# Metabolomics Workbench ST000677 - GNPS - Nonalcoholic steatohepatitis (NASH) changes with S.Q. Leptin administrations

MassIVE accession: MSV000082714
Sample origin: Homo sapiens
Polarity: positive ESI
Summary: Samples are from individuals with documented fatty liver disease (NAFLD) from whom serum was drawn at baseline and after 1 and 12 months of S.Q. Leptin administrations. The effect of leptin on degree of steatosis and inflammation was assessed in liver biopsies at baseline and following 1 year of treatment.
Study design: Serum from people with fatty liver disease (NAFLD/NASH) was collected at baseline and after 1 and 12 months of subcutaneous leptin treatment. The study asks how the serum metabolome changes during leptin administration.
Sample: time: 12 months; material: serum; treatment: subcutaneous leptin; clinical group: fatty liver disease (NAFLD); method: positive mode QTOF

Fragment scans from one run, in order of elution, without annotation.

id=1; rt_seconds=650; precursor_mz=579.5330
m/z rel_int
579.533 100
301.141 63
$$$$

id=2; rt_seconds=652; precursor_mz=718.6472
m/z rel_int
718.646 56
397.382 11
369.347 100
184.072 3
161.133 4
$$$$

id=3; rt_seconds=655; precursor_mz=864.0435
m/z rel_int
846.799 28
604.545 6
603.528 4
590.555 100
589.556 45
578.520 26
577.523 13
564.540 88
563.540 45
$$$$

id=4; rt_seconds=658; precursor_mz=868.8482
m/z rel_int
581.539 100
580.536 94
579.533 30
$$$$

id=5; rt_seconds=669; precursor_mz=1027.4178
m/z rel_int
1027.428 100
760.040 7
759.993 5
635.942 5
634.932 59
633.914 5
616.925 3
$$$$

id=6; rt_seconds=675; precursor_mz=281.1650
m/z rel_int
281.164 24
207.089 19
206.089 7
205.087 3
151.028 100
150.026 85
149.023 53
123.034 3
121.028 5
$$$$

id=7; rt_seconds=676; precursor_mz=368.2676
m/z rel_int
368.264 71
280.097 5
199.969 5
90.118 4
89.115 51
88.112 100
$$$$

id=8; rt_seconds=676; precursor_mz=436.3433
m/z rel_int
436.342 100
419.348 2
391.281 55
378.122 3
377.130 11
302.153 2
279.165 8
261.155 3
261.041 12
217.056 4
167.032 9
167.024 2
149.023 39
113.131 5
$$$$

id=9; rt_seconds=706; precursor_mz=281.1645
m/z rel_int
281.164 24
207.091 18
206.089 7
205.087 4
151.028 100
150.026 79
149.023 55
121.028 4
$$$$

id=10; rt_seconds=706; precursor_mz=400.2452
m/z rel_int
400.251 79
383.298 6
383.262 4
382.362 3
382.327 9
382.305 3
341.079 3
340.272 6
318.121 9
315.189 4
311.296 5
299.123 6
295.934 3
285.012 9
238.950 5
116.147 3
88.113 100
74.098 3
$$$$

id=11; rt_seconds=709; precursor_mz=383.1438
m/z rel_int
383.144 10
301.140 100
$$$$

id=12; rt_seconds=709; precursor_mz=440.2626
m/z rel_int
440.266 100
423.243 51
405.370 9
405.322 5
398.311 9
381.116 10
379.953 10
379.860 6
379.827 9
362.937 7
358.149 7
357.161 5
311.112 26
301.139 7
232.989 4
198.988 46
181.000 5
180.979 56
113.133 5
102.126 6
88.114 21
71.087 6
$$$$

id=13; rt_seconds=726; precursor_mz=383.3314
m/z rel_int
383.327 65
301.140 100
$$$$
